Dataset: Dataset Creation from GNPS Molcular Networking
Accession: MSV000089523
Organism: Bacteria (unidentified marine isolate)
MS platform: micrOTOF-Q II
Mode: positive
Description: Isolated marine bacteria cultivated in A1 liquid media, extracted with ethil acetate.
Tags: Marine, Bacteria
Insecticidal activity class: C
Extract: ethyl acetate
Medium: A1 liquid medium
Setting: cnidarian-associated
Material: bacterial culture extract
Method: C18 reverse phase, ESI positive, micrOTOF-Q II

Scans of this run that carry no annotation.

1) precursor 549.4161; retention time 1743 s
Mass | 117.0896 | 119.0822 | 291.2184 | 331.2122 | 332.2237 | 349.2547 | 377.2121 | 378.2189 | 379.2040 | 407.3026 | 483.3511 | 492.2936 | 493.3007 | 547.3661
Abundance | 93 | 27 | 52 | 81 | 100 | 50 | 49 | 56 | 29 | 53 | 26 | 40 | 31 | 33

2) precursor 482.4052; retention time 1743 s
Mass | 105.0681 | 133.0932 | 283.1765 | 284.1758 | 299.1505 | 315.2859 | 421.3607 | 424.2394 | 429.1761 | 465.3791 | 466.1246 | 466.3795 | 467.1265 | 480.4561
Abundance | 54 | 5 | 44 | 6 | 7 | 7 | 5 | 8 | 9 | 34 | 100 | 6 | 26 | 72

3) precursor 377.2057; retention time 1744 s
Mass | 280.7054 | 287.1075 | 299.2292 | 300.2177 | 305.1735 | 313.1622 | 319.1766 | 321.1580 | 344.2049 | 346.2424 | 347.2397 | 361.2256 | 362.1865 | 375.2733
Abundance | 31 | 27 | 100 | 35 | 43 | 36 | 31 | 43 | 29 | 41 | 51 | 28 | 64 | 92

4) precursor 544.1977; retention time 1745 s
Mass | 301.1707 | 316.1914 | 321.1430 | 329.2013 | 331.2170 | 332.2198 | 346.2415 | 347.1557 | 362.1827 | 377.2046 | 378.2090 | 379.2086
Abundance | 5 | 5 | 5 | 5 | 100 | 25 | 4 | 10 | 5 | 47 | 13 | 3

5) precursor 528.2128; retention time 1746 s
Mass | 118.0618 | 132.0825 | 303.1519 | 307.1774 | 331.1845 | 345.1922 | 347.2163 | 359.2207 | 361.2277 | 362.2300 | 379.1824 | 405.2548 | 526.5233 | 528.2132
Abundance | 10 | 12 | 14 | 12 | 32 | 16 | 9 | 8 | 100 | 29 | 46 | 7 | 18 | 71

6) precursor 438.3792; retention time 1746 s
Mass | 111.1124 | 133.0874 | 271.2497 | 302.1476 | 303.1437 | 315.2977 | 333.1081 | 357.1535 | 377.2067 | 377.2984 | 421.3520 | 422.3560 | 423.3693 | 436.3817
Abundance | 9 | 18 | 8 | 14 | 9 | 14 | 28 | 10 | 12 | 10 | 100 | 30 | 9 | 34

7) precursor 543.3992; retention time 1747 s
Mass | 301.1696 | 315.1847 | 316.1907 | 321.1443 | 329.2018 | 331.2165 | 332.2195 | 346.2441 | 347.1571 | 362.1838 | 375.2086 | 377.2037 | 378.2065 | 496.1865
Abundance | 4 | 6 | 7 | 4 | 6 | 100 | 25 | 3 | 7 | 4 | 4 | 53 | 17 | 10

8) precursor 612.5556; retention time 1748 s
Mass | 174.1293 | 255.2347 | 283.2614 | 284.2596 | 311.3027 | 347.2430 | 348.2365 | 355.0713 | 356.0706 | 371.2046 | 415.2497 | 610.3802 | 610.5657 | 612.5536
Abundance | 5 | 8 | 32 | 3 | 4 | 14 | 5 | 4 | 5 | 4 | 9 | 3 | 3 | 100

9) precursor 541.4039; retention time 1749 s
Mass | 133.0838 | 301.1641 | 315.1840 | 316.1912 | 329.1980 | 331.2169 | 332.2165 | 347.1587 | 362.1833 | 377.2036 | 378.2054 | 496.1899 | 497.1952 | 538.5782
Abundance | 10 | 6 | 10 | 6 | 10 | 100 | 9 | 10 | 8 | 56 | 6 | 23 | 6 | 7

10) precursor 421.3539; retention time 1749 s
Mass | 105.0656 | 121.1042 | 264.1443 | 300.1895 | 331.1758 | 345.2276 | 363.2805 | 364.2908 | 371.2300 | 373.2610 | 384.2526 | 392.3370 | 403.2624 | 419.3403
Abundance | 100 | 22 | 24 | 23 | 22 | 30 | 23 | 24 | 31 | 35 | 34 | 21 | 22 | 60

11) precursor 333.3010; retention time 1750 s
Mass | 91.0515 | 120.0953 | 126.0609 | 158.1027 | 274.1319 | 276.0981 | 291.1110 | 294.7199 | 301.1506 | 302.1689 | 313.2012 | 316.2029 | 317.2273 | 331.2191
Abundance | 24 | 13 | 13 | 13 | 12 | 11 | 12 | 14 | 12 | 15 | 13 | 16 | 20 | 100

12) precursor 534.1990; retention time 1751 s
Mass | 118.0643 | 174.1280 | 315.1873 | 316.1880 | 329.1928 | 331.2036 | 347.2494 | 359.2420 | 411.2497 | 478.2871 | 519.3243 | 532.3670 | 532.4777 | 534.2006
Abundance | 5 | 6 | 22 | 14 | 6 | 6 | 24 | 6 | 11 | 6 | 6 | 11 | 15 | 100

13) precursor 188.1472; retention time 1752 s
Mass | 91.0481 | 103.0514 | 111.0424 | 115.0566 | 116.0512 | 128.0481 | 130.0618 | 144.0791 | 145.0792 | 145.9570 | 146.1013 | 147.0922 | 173.0733 | 180.9653
Abundance | 43 | 69 | 12 | 100 | 56 | 58 | 92 | 97 | 79 | 15 | 35 | 53 | 43 | 31

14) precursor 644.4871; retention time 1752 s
Mass | 174.1289 | 272.1969 | 291.2110 | 317.1619 | 331.2100 | 349.2669 | 371.2371 | 387.2682 | 455.2851 | 626.3594 | 627.3947 | 641.3732 | 642.4774 | 644.4902
Abundance | 24 | 23 | 27 | 15 | 16 | 17 | 46 | 21 | 20 | 26 | 16 | 32 | 100 | 51

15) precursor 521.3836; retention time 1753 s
Mass | 133.0920 | 265.1617 | 270.0670 | 288.0905 | 347.2540 | 352.2622 | 404.1436 | 437.2878 | 451.3089 | 465.3144 | 467.3327 | 509.3526 | 518.4485 | 519.4778
Abundance | 24 | 24 | 96 | 100 | 34 | 33 | 24 | 24 | 25 | 86 | 51 | 29 | 43 | 39

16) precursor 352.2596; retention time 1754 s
Mass | 95.0812 | 109.0961 | 121.0944 | 123.0770 | 278.1896 | 279.1980 | 294.2216 | 309.3122 | 322.2136 | 333.2965 | 336.2332 | 337.3118 | 350.2375 | 352.2626
Abundance | 5 | 2 | 2 | 2 | 4 | 4 | 11 | 3 | 2 | 3 | 3 | 2 | 6 | 100

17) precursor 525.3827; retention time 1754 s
Mass | 294.2216 | 352.2639 | 404.3056 | 437.3021 | 451.3057 | 452.3168 | 467.3428 | 468.3423 | 509.3644 | 510.3587 | 522.5068 | 523.3648 | 523.4925 | 525.3815
Abundance | 11 | 17 | 8 | 10 | 8 | 17 | 32 | 15 | 5 | 5 | 7 | 15 | 7 | 100

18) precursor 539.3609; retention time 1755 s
Mass | 292.0517 | 315.1828 | 352.2657 | 468.2780 | 469.2754 | 481.3220 | 483.3035 | 484.3064 | 496.1896 | 497.1954 | 536.5714 | 537.3358 | 537.5653 | 539.3608
Abundance | 11 | 18 | 16 | 21 | 9 | 12 | 37 | 9 | 43 | 10 | 21 | 7 | 18 | 100

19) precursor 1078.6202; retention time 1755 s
Mass | 111.0432 | 117.0890 | 299.2221 | 300.2191 | 373.1841 | 374.1914 | 413.2123 | 431.2236 | 485.3045 | 559.2714 | 671.3911 | 745.3702 | 1044.5760 | 1078.6116
Abundance | 9 | 6 | 48 | 9 | 40 | 9 | 9 | 21 | 27 | 17 | 10 | 6 | 7 | 100

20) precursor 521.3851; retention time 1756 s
Mass | 105.0713 | 117.0839 | 133.0849 | 270.0747 | 285.2784 | 288.0882 | 309.1857 | 329.3045 | 330.1297 | 347.2478 | 441.2634 | 503.2918 | 519.3426 | 519.4686
Abundance | 26 | 25 | 100 | 95 | 75 | 72 | 59 | 31 | 24 | 30 | 24 | 43 | 37 | 54

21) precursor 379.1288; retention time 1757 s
Mass | 290.1801 | 303.0882 | 305.1597 | 331.1294 | 332.2166 | 333.1456 | 347.2533 | 363.1008 | 364.1000 | 365.0964 | 377.1213 | 377.2939 | 379.1291
Abundance | 3 | 3 | 5 | 11 | 7 | 3 | 5 | 99 | 24 | 13 | 4 | 8 | 100

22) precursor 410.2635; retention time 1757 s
Mass | 93.0540 | 107.0599 | 108.0662 | 120.0783 | 184.0986 | 227.0652 | 269.2022 | 270.2037 | 326.1676 | 327.1760 | 351.0966 | 379.0911 | 408.3571 | 410.2604
Abundance | 3 | 3 | 3 | 2 | 3 | 2 | 31 | 6 | 6 | 3 | 3 | 2 | 4 | 100

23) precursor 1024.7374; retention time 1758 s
Mass | 133.0887 | 330.2615 | 347.2508 | 352.2536 | 387.2755 | 423.3039 | 506.3029 | 572.3616 | 888.5714 | 931.9470 | 1007.7361 | 1008.7050 | 1009.6538 | 1024.7467
Abundance | 10 | 6 | 8 | 6 | 9 | 9 | 7 | 5 | 5 | 5 | 5 | 5 | 5 | 100

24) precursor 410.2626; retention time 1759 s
Mass | 93.0528 | 107.0592 | 108.0657 | 120.0780 | 135.0903 | 184.1033 | 269.2007 | 270.2025 | 311.1468 | 326.1661 | 328.1857 | 352.1050 | 408.3578 | 410.2612
Abundance | 5 | 2 | 2 | 4 | 3 | 2 | 34 | 6 | 2 | 8 | 2 | 2 | 3 | 100

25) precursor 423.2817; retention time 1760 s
Mass | 105.0708 | 127.1073 | 377.2009 | 378.2072 | 379.2054 | 390.2070 | 391.2216 | 392.2238 | 393.2281 | 394.2412 | 406.2388 | 407.2548 | 408.2541 | 421.2649
Abundance | 21 | 17 | 36 | 67 | 26 | 37 | 26 | 55 | 100 | 25 | 22 | 57 | 30 | 81

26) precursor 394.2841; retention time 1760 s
Mass | 93.0519 | 118.0620 | 269.1936 | 271.2613 | 273.1923 | 276.1262 | 305.1214 | 310.1879 | 333.1255 | 337.1393 | 377.3333 | 379.1966 | 392.3219 | 394.2854
Abundance | 5 | 8 | 9 | 5 | 4 | 4 | 6 | 7 | 4 | 6 | 4 | 6 | 20 | 100

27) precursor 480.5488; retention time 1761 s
Mass | 118.0579 | 270.3192 | 355.1902 | 363.2358 | 369.1918 | 383.2219 | 385.2256 | 386.2263 | 387.2569 | 396.3601 | 430.2780 | 465.3781 | 478.4359 | 480.5456
Abundance | 2 | 3 | 2 | 2 | 2 | 2 | 6 | 4 | 2 | 2 | 3 | 2 | 24 | 100

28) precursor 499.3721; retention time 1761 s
Mass | 105.0677 | 133.0895 | 285.2708 | 325.0726 | 327.2043 | 329.2689 | 444.2165 | 459.2435 | 483.3686 | 496.4803 | 497.2290 | 497.3297 | 497.4933 | 499.3737
Abundance | 27 | 22 | 48 | 19 | 23 | 22 | 21 | 24 | 20 | 100 | 22 | 30 | 92 | 49

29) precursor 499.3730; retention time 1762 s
Mass | 133.0836 | 134.0897 | 265.1636 | 291.2180 | 329.2637 | 353.2113 | 371.2141 | 373.2268 | 377.2144 | 444.2002 | 459.2619 | 496.4832 | 497.3427 | 497.4908
Abundance | 82 | 22 | 24 | 29 | 52 | 28 | 32 | 39 | 22 | 23 | 43 | 92 | 34 | 100

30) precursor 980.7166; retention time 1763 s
Mass | 279.7079 | 300.0704 | 347.2366 | 369.2599 | 440.1400 | 476.3204 | 512.2115 | 653.1407 | 664.8651 | 671.4194 | 769.5703 | 964.6832 | 965.6728 | 980.7166
Abundance | 10 | 9 | 14 | 13 | 14 | 16 | 9 | 9 | 11 | 11 | 12 | 26 | 11 | 100

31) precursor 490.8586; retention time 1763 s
Mass | 109.1023 | 315.1794 | 357.1453 | 365.2277 | 366.2321 | 367.2301 | 399.2327 | 437.1774 | 473.3638 | 475.3189 | 476.3093 | 488.3198 | 488.4458 | 489.2864
Abundance | 33 | 44 | 100 | 38 | 47 | 39 | 34 | 43 | 24 | 25 | 27 | 63 | 65 | 41

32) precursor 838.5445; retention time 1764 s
Mass | 174.1279 | 319.1810 | 320.1868 | 331.2058 | 347.2510 | 348.2636 | 361.2264 | 423.3049 | 492.3018 | 493.3048 | 494.3168 | 495.3299 | 666.4181 | 784.5027
Abundance | 5 | 100 | 25 | 6 | 12 | 5 | 9 | 5 | 35 | 44 | 8 | 5 | 8 | 6

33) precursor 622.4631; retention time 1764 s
Mass | 291.2071 | 331.2170 | 347.2575 | 348.2520 | 349.2419 | 357.2763 | 358.2745 | 388.2845 | 407.3016 | 589.3592 | 605.4186 | 606.4139 | 620.3441 | 620.5405
Abundance | 38 | 32 | 56 | 29 | 44 | 100 | 61 | 36 | 36 | 27 | 98 | 55 | 53 | 32

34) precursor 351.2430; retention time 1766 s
Mass | 105.0768 | 108.0500 | 109.0458 | 119.0845 | 121.1025 | 123.0790 | 132.0426 | 278.1601 | 292.2090 | 306.2799 | 310.2074 | 331.2413 | 347.2392 | 349.2475
Abundance | 30 | 23 | 20 | 25 | 27 | 18 | 18 | 23 | 19 | 22 | 31 | 25 | 21 | 100

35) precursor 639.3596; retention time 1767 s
Mass | 174.1321 | 281.2425 | 347.2471 | 348.2501 | 349.2474 | 636.5846 | 637.4116 | 639.3563
Abundance | 5 | 3 | 100 | 25 | 5 | 4 | 6 | 7

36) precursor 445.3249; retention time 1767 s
Mass | 103.0649 | 106.0618 | 118.0654 | 132.0792 | 133.0771 | 272.1980 | 273.1846 | 277.2122 | 313.1656 | 387.2778 | 427.3464 | 430.2384 | 442.4513 | 443.4338
Abundance | 6 | 11 | 8 | 6 | 5 | 100 | 24 | 6 | 5 | 15 | 6 | 6 | 8 | 32

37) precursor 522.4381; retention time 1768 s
Mass | 130.1579 | 145.1187 | 270.0736 | 287.1124 | 288.0885 | 347.2500 | 351.2423 | 352.2379 | 387.2775 | 476.3227 | 477.3298 | 520.1814 | 520.3517 | 520.4851
Abundance | 24 | 32 | 24 | 13 | 23 | 56 | 81 | 19 | 15 | 48 | 15 | 46 | 43 | 100

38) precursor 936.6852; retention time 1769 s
Mass | 117.0879 | 133.0944 | 292.1257 | 347.2427 | 376.2449 | 377.1979 | 445.3164 | 465.3308 | 476.3250 | 477.3200 | 549.3672 | 639.4558 | 920.6185 | 921.6586
Abundance | 34 | 58 | 41 | 69 | 60 | 65 | 46 | 70 | 87 | 46 | 34 | 40 | 54 | 100

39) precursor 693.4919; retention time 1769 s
Mass | 174.1295 | 307.2574 | 345.2360 | 347.2475 | 348.2507 | 371.2457 | 387.2813 | 518.3564 | 520.3674 | 521.3714 | 522.3762 | 677.4703 | 691.4746 | 693.4832
Abundance | 10 | 7 | 4 | 79 | 20 | 4 | 4 | 4 | 100 | 39 | 8 | 4 | 17 | 8

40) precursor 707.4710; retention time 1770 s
Mass | 347.2457 | 520.3523 | 532.3664 | 533.3727 | 534.3451 | 535.3475 | 536.3578 | 565.5170 | 566.5221 | 636.3840 | 651.4038 | 677.4153 | 705.4590 | 707.4686
Abundance | 28 | 14 | 38 | 15 | 16 | 15 | 15 | 32 | 18 | 12 | 25 | 13 | 11 | 100

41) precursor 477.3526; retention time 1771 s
Mass | 106.0622 | 117.0580 | 118.0643 | 132.0807 | 133.0830 | 134.0921 | 145.0869 | 174.1292 | 175.1271 | 351.2409 | 352.2461 | 353.2479 | 385.2283
Abundance | 4 | 3 | 18 | 23 | 6 | 7 | 4 | 14 | 3 | 100 | 32 | 5 | 5

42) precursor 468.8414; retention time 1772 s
Mass | 107.0896 | 110.0599 | 133.0953 | 283.1703 | 284.2279 | 293.2079 | 326.1512 | 355.2032 | 356.2234 | 368.3252 | 371.2623 | 372.2466 | 382.3425 | 466.4424
Abundance | 11 | 10 | 11 | 24 | 13 | 14 | 10 | 10 | 12 | 13 | 9 | 14 | 16 | 100

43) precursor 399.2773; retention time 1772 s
Mass | 277.2161 | 295.2267 | 343.2099 | 353.1905 | 354.2145 | 355.2111 | 356.2264 | 357.1481 | 358.1446 | 369.2250 | 371.2307 | 383.2573 | 384.2507 | 397.3561
Abundance | 41 | 34 | 28 | 34 | 49 | 56 | 35 | 40 | 24 | 100 | 33 | 28 | 56 | 20

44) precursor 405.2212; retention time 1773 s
Mass | 105.0654 | 118.0611 | 251.0470 | 257.1090 | 262.2035 | 281.2473 | 299.2468 | 327.1686 | 328.1844 | 359.2422 | 365.2448 | 385.2958 | 389.1853 | 403.2922
Abundance | 58 | 20 | 97 | 17 | 15 | 14 | 26 | 100 | 30 | 19 | 14 | 14 | 19 | 29

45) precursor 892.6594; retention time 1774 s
Mass | 174.1929 | 271.2163 | 319.1991 | 347.2497 | 377.2091 | 387.2912 | 423.3197 | 460.2100 | 476.3105 | 535.3382 | 582.1986 | 614.3484 | 876.6261 | 877.6425
Abundance | 46 | 56 | 54 | 63 | 48 | 100 | 57 | 53 | 74 | 62 | 56 | 58 | 50 | 49

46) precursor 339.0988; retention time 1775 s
Mass | 105.0714 | 107.0815 | 108.0694 | 118.0097 | 131.0602 | 157.0859 | 158.0918 | 172.1140 | 265.0777 | 289.0271 | 291.1037 | 305.1118 | 337.2562 | 339.0977
Abundance | 15 | 16 | 16 | 27 | 17 | 87 | 100 | 28 | 27 | 15 | 20 | 46 | 60 | 77

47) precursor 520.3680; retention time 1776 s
Mass | 130.1583 | 270.0740 | 288.0909 | 330.1388 | 347.2448 | 348.2509 | 351.2433 | 352.2440 | 361.2341 | 476.3254 | 477.3405 | 518.3381 | 518.4727 | 520.3618
Abundance | 60 | 40 | 33 | 19 | 79 | 27 | 67 | 29 | 21 | 28 | 20 | 38 | 79 | 100

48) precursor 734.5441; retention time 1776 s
Mass | 116.0542 | 291.2327 | 347.2404 | 387.2778 | 388.2856 | 462.2479 | 525.3770 | 591.5361 | 592.5385 | 717.5122 | 718.5165 | 731.5069 | 732.5391 | 734.5414
Abundance | 9 | 13 | 16 | 22 | 10 | 8 | 20 | 33 | 12 | 18 | 7 | 10 | 88 | 100

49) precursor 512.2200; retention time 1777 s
Mass | 118.0642 | 132.0789 | 174.1301 | 301.1667 | 315.1852 | 316.1909 | 329.1997 | 330.2089 | 331.2172 | 332.2195 | 345.2330 | 346.2365 | 496.1878 | 512.2162
Abundance | 11 | 19 | 33 | 10 | 53 | 16 | 5 | 6 | 100 | 22 | 77 | 19 | 4 | 7

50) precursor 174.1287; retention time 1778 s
Mass | 89.0337 | 91.0507 | 104.0525 | 106.0675 | 115.0538 | 117.0633 | 118.0677 | 128.0555 | 130.0592 | 131.0702 | 132.0789 | 144.0778 | 145.0847 | 159.1083
Abundance | 24 | 91 | 28 | 56 | 79 | 39 | 58 | 40 | 100 | 29 | 77 | 35 | 38 | 35

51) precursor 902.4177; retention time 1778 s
Mass | 174.1315 | 279.1675 | 286.2787 | 339.2899 | 345.2142 | 348.1583 | 359.0208 | 361.2148 | 364.2953 | 387.2761 | 429.0855 | 464.2918 | 479.2325 | 513.2120
Abundance | 85 | 27 | 30 | 27 | 33 | 31 | 100 | 27 | 30 | 97 | 31 | 29 | 27 | 40

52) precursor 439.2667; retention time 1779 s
Mass | 105.0626 | 270.2188 | 324.0873 | 327.1454 | 328.1389 | 329.1422 | 345.2265 | 357.1472 | 358.1415 | 364.2208 | 368.2440 | 383.2065 | 437.2984 | 439.2675
Abundance | 2 | 2 | 1 | 12 | 3 | 2 | 2 | 5 | 2 | 1 | 1 | 4 | 5 | 100

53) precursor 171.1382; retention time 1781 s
Mass | 103.0501 | 104.0503 | 114.0607 | 115.0498 | 117.0667 | 118.0756 | 132.0721
Abundance | 22 | 48 | 25 | 100 | 26 | 35 | 23

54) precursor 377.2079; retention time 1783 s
Mass | 106.0762 | 116.0501 | 148.0244 | 157.0924 | 158.0913 | 305.1714 | 321.2032 | 331.2089 | 353.1451 | 359.2181 | 361.1761 | 362.1945 | 375.2472 | 377.2090
Abundance | 2 | 2 | 2 | 4 | 3 | 4 | 2 | 3 | 3 | 2 | 2 | 2 | 2 | 100

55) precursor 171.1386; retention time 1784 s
Mass | 91.0478 | 94.0685 | 101.1011 | 103.0504 | 106.0727 | 115.0566 | 118.0588 | 132.0836 | 143.0789 | 168.0434
Abundance | 73 | 46 | 41 | 100 | 18 | 36 | 64 | 27 | 30 | 22

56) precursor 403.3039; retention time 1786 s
Mass | 275.1230 | 277.2143 | 290.1321 | 295.2318 | 342.7102 | 347.1742 | 355.2004 | 357.2174 | 369.2206 | 385.2590 | 387.2738 | 388.2642 | 401.0721 | 401.2671
Abundance | 16 | 13 | 7 | 13 | 7 | 19 | 9 | 8 | 10 | 10 | 100 | 20 | 8 | 16

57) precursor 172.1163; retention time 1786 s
Mass | 67.9368 | 90.0466 | 91.0487 | 102.0389 | 103.0592 | 106.0602 | 115.0466 | 117.0537 | 118.0719 | 127.0596 | 130.0567 | 133.0836 | 144.0780 | 159.0989
Abundance | 6 | 33 | 21 | 19 | 15 | 33 | 11 | 100 | 21 | 21 | 21 | 13 | 12 | 11

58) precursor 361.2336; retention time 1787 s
Mass | 116.0519 | 117.0542 | 118.0482 | 156.1379 | 172.1184 | 273.1197 | 275.1215 | 288.1343 | 289.1349 | 303.1604 | 305.1667 | 306.1671 | 346.2051 | 359.2266
Abundance | 100 | 7 | 5 | 17 | 19 | 6 | 11 | 6 | 4 | 9 | 66 | 17 | 7 | 4

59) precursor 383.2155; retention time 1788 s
Mass | 116.0507 | 118.0555 | 131.0806 | 132.0818 | 172.1188 | 175.1279 | 284.2465 | 299.1853 | 328.2052 | 363.2392 | 364.2505 | 364.3501 | 371.2512 | 381.3296
Abundance | 100 | 22 | 16 | 12 | 35 | 14 | 11 | 11 | 12 | 48 | 29 | 16 | 14 | 36

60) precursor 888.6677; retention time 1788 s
Mass | 306.7309 | 319.2119 | 329.2009 | 363.2451 | 372.7881 | 398.2489 | 530.5599 | 531.3412 | 532.5596 | 542.4117 | 574.3375 | 717.4183 | 755.3751 | 872.6321
Abundance | 64 | 55 | 95 | 94 | 58 | 89 | 66 | 68 | 100 | 66 | 56 | 71 | 55 | 94

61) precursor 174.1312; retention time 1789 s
Mass | 89.0341 | 91.0491 | 103.0530 | 106.0612 | 115.0577 | 116.0504 | 117.0574 | 118.0624 | 128.0497 | 130.0624 | 131.0637 | 132.0829 | 143.0737 | 144.0783
Abundance | 21 | 63 | 41 | 35 | 62 | 22 | 77 | 43 | 17 | 100 | 14 | 41 | 23 | 27

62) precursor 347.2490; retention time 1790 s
Mass | 106.0641 | 117.0561 | 118.0640 | 130.0639 | 131.0716 | 132.0804 | 133.0828 | 144.0804 | 145.0881 | 146.0948 | 158.0968 | 159.1042 | 174.1313 | 175.1329
Abundance | 9 | 12 | 37 | 9 | 8 | 66 | 7 | 23 | 19 | 6 | 13 | 15 | 100 | 16

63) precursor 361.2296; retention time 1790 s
Mass | 116.0522 | 118.0583 | 134.0944 | 273.1265 | 275.1195 | 276.1201 | 288.1381 | 289.1353 | 303.1527 | 305.1661 | 306.1696 | 331.1796 | 346.2021 | 361.2276
Abundance | 15 | 2 | 4 | 5 | 14 | 3 | 6 | 5 | 8 | 64 | 14 | 2 | 5 | 100

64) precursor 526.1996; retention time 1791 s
Mass | 303.1531 | 315.1532 | 339.0996 | 345.1944 | 347.2075 | 454.1023 | 455.1115 | 470.1345 | 471.1358 | 510.2000 | 511.1871 | 512.1841 | 524.5192 | 526.1985
Abundance | 8 | 8 | 14 | 24 | 8 | 11 | 13 | 32 | 9 | 9 | 8 | 15 | 9 | 100

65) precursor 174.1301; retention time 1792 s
Mass | 89.0316 | 91.0508 | 103.0480 | 106.0683 | 115.0548 | 117.0583 | 118.0651 | 129.0542 | 130.0661 | 131.0702 | 132.0784 | 145.0920 | 146.0639 | 158.0954
Abundance | 22 | 45 | 39 | 20 | 86 | 100 | 52 | 14 | 39 | 16 | 83 | 16 | 14 | 32

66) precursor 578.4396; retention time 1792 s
Mass | 105.0635 | 115.0701 | 117.0914 | 130.1535 | 174.1309 | 291.2126 | 349.2557 | 407.3077 | 465.3398 | 472.2805 | 534.3160 | 576.2067 | 576.3823 | 576.5591
Abundance | 36 | 23 | 100 | 24 | 21 | 61 | 47 | 58 | 31 | 24 | 22 | 23 | 51 | 21

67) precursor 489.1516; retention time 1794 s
Mass | 101.0664 | 105.0650 | 106.0629 | 117.0544 | 118.0648 | 130.1591 | 132.0822 | 174.1321 | 175.1416 | 285.1477 | 330.2058 | 361.2187 | 385.2592 | 487.3250
Abundance | 84 | 21 | 28 | 27 | 36 | 32 | 100 | 54 | 19 | 19 | 21 | 19 | 31 | 39

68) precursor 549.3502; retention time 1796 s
Mass | 174.1309 | 331.2199 | 332.2216 | 345.2321 | 346.2381 | 347.2462 | 503.3257 | 504.3360 | 505.3404 | 517.3378 | 519.3594 | 520.3613 | 521.3634 | 546.4972
Abundance | 12 | 66 | 25 | 10 | 16 | 16 | 10 | 56 | 17 | 15 | 100 | 39 | 10 | 10

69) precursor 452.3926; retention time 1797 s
Mass | 117.0870 | 118.0623 | 133.0848 | 273.0143 | 301.2703 | 324.2695 | 338.2927 | 359.3071 | 402.2554 | 413.1795 | 414.1788 | 435.3678 | 436.3539 | 450.4073
Abundance | 10 | 10 | 20 | 10 | 47 | 12 | 10 | 12 | 10 | 49 | 10 | 21 | 10 | 100

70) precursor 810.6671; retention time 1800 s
Mass | 145.1261 | 289.2335 | 290.1720 | 347.2541 | 361.2999 | 377.2230 | 382.2929 | 431.3101 | 433.3416 | 439.1361 | 529.3538 | 558.3620 | 794.6360 | 795.6519
Abundance | 34 | 100 | 20 | 50 | 30 | 22 | 25 | 35 | 35 | 24 | 20 | 21 | 28 | 25

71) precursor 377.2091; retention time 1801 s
Mass | 106.0631 | 116.0511 | 134.0909 | 157.0871 | 158.0952 | 159.0990 | 172.1135 | 173.1141 | 204.0897 | 305.1670 | 331.2159 | 361.1765 | 375.2684 | 377.2097
Abundance | 5 | 54 | 5 | 5 | 71 | 7 | 14 | 8 | 14 | 10 | 8 | 9 | 10 | 100

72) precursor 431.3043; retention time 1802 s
Mass | 353.2029 | 354.2019 | 355.2103 | 367.2276 | 369.2298 | 370.2363 | 383.2444 | 384.2690 | 385.2521 | 397.2647 | 399.2762 | 400.2790 | 429.2877 | 429.4206
Abundance | 12 | 31 | 8 | 9 | 54 | 12 | 5 | 7 | 8 | 5 | 100 | 27 | 13 | 9

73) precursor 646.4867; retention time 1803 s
Mass | 261.2231 | 291.2294 | 293.1831 | 311.1853 | 312.1826 | 331.2552 | 335.1596 | 437.3282 | 438.3206 | 495.3603 | 629.4610 | 630.4643 | 644.4937 | 646.4839
Abundance | 11 | 48 | 17 | 76 | 14 | 21 | 18 | 42 | 19 | 21 | 34 | 23 | 13 | 100

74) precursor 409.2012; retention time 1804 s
Mass | 116.0509 | 151.0917 | 156.1380 | 251.0436 | 266.1766 | 267.1458 | 268.1980 | 320.2895 | 347.2442 | 351.1476 | 391.3391 | 393.2287 | 407.3327 | 409.2002
Abundance | 37 | 7 | 84 | 33 | 6 | 8 | 6 | 7 | 6 | 15 | 19 | 11 | 19 | 100

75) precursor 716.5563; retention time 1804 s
Mass | 117.0882 | 133.0828 | 285.2780 | 309.1902 | 329.3119 | 371.2419 | 503.3103 | 504.3146 | 546.3496 | 655.4913 | 699.5244 | 700.5225 | 701.5510 | 716.5497
Abundance | 3 | 1 | 5 | 2 | 4 | 2 | 4 | 2 | 2 | 2 | 34 | 16 | 2 | 100

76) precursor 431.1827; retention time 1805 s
Mass | 132.0796 | 332.1206 | 353.2012 | 355.1986 | 367.2364 | 369.2362 | 383.2276 | 399.2757 | 400.2777 | 429.2978 | 429.4236 | 431.1825
Abundance | 1 | 1 | 1 | 1 | 4 | 3 | 1 | 4 | 2 | 2 | 1 | 100

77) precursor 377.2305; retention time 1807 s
Mass | 100.0763 | 101.0745 | 116.0513 | 132.0755 | 156.1388 | 157.1466 | 158.0961 | 176.1536 | 280.1702 | 347.2258 | 353.1432 | 375.2731
Abundance | 11 | 7 | 5 | 4 | 100 | 13 | 8 | 3 | 4 | 4 | 12 | 14

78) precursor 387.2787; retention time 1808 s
Mass | 315.1843 | 327.1841 | 329.1997 | 341.2008 | 342.2071 | 343.2109 | 355.2159 | 356.2242 | 357.2322 | 358.2348 | 371.2468 | 372.2509 | 385.2596 | 387.2791
Abundance | 3 | 2 | 3 | 9 | 13 | 4 | 5 | 7 | 23 | 7 | 10 | 4 | 2 | 100

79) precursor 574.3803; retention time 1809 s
Mass | 371.2344 | 387.2538 | 401.2575 | 488.2689 | 518.3141 | 542.3510 | 543.3522 | 544.3321 | 545.3330 | 546.3391 | 559.3547 | 560.3599 | 561.3627 | 574.3782
Abundance | 10 | 12 | 11 | 11 | 13 | 21 | 9 | 100 | 39 | 8 | 26 | 22 | 7 | 82

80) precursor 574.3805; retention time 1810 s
Mass | 371.2340 | 387.2552 | 401.2587 | 488.2673 | 518.3148 | 542.3499 | 543.3542 | 544.3332 | 545.3345 | 546.3384 | 559.3557 | 560.3594 | 561.3641 | 574.3783
Abundance | 10 | 10 | 10 | 13 | 12 | 22 | 8 | 100 | 41 | 9 | 28 | 26 | 9 | 90

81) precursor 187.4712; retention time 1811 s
Mass | 89.0334 | 91.0505 | 102.0434 | 103.0491 | 106.0665 | 115.0534 | 117.0574 | 118.0614 | 128.0562 | 130.0660 | 131.0725 | 132.0812 | 144.0826 | 145.0868
Abundance | 15 | 19 | 13 | 38 | 12 | 68 | 100 | 39 | 17 | 63 | 13 | 13 | 48 | 29

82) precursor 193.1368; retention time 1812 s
Mass | 91.0525 | 103.0502 | 115.0587 | 116.0606 | 117.0602 | 118.0698 | 128.0617 | 130.0671 | 131.0709 | 132.0760 | 143.0750 | 144.0995 | 154.0583 | 158.0893
Abundance | 16 | 29 | 100 | 31 | 88 | 23 | 42 | 41 | 40 | 22 | 45 | 19 | 17 | 18

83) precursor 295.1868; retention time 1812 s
Mass | 103.0287 | 131.0266 | 132.0334 | 133.0241 | 213.1106 | 295.1841
Abundance | 8 | 71 | 4 | 2 | 4 | 100

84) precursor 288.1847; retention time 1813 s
Mass | 91.0508 | 115.0576 | 116.0504 | 117.0560 | 118.0671 | 130.0627 | 131.0686 | 143.0794 | 172.1212 | 250.1321 | 260.1573 | 265.1664 | 273.1733 | 288.1827
Abundance | 10 | 12 | 100 | 34 | 15 | 15 | 12 | 10 | 14 | 11 | 17 | 12 | 84 | 97

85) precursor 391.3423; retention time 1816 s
Mass | 107.0720 | 251.0431 | 280.2309 | 333.2338 | 342.2099 | 343.2102 | 345.2261 | 358.2226 | 359.2360 | 361.2241 | 376.2462 | 377.2497 | 388.2907 | 389.2839
Abundance | 9 | 12 | 9 | 36 | 12 | 10 | 12 | 11 | 29 | 14 | 30 | 10 | 17 | 100

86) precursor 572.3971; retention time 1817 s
Mass | 371.2331 | 385.2511 | 387.2667 | 401.2581 | 518.3165 | 542.3500 | 543.3514 | 544.3301 | 545.3312 | 556.3723 | 558.3533 | 559.3516 | 560.3594 | 572.3924
Abundance | 17 | 10 | 14 | 18 | 17 | 56 | 13 | 100 | 32 | 11 | 18 | 32 | 21 | 99

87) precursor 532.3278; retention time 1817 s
Mass | 301.1367 | 303.1470 | 446.2214 | 447.2253 | 460.2379 | 461.2411 | 476.2682 | 477.2719 | 478.2774
Abundance | 4 | 5 | 19 | 6 | 4 | 3 | 100 | 35 | 10

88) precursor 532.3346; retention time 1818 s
Mass | 301.1349 | 303.1495 | 446.2209 | 447.2281 | 460.2377 | 461.2436 | 476.2685 | 477.2710 | 478.2770 | 532.3301
Abundance | 3 | 5 | 17 | 5 | 4 | 3 | 100 | 32 | 9 | 7

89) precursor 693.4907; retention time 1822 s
Mass | 132.0789 | 174.1299 | 345.2343 | 347.2474 | 348.2518 | 349.2502 | 387.2770 | 518.3499 | 691.4736 | 693.4905
Abundance | 4 | 18 | 3 | 100 | 29 | 4 | 4 | 3 | 8 | 6

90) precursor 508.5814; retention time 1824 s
Mass | 109.1008 | 256.3033 | 270.3194 | 282.3105 | 284.3349 | 296.3343 | 298.3408 | 299.3550 | 338.3397 | 339.3435 | 350.2846 | 506.1913 | 506.4702 | 508.5781
Abundance | 1 | 1 | 2 | 1 | 1 | 1 | 2 | 1 | 1 | 1 | 1 | 2 | 8 | 100

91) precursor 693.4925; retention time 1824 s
Mass | 132.0795 | 174.1302 | 175.1331 | 347.2487 | 348.2515 | 349.2534 | 691.4731
Abundance | 4 | 37 | 5 | 100 | 35 | 4 | 3
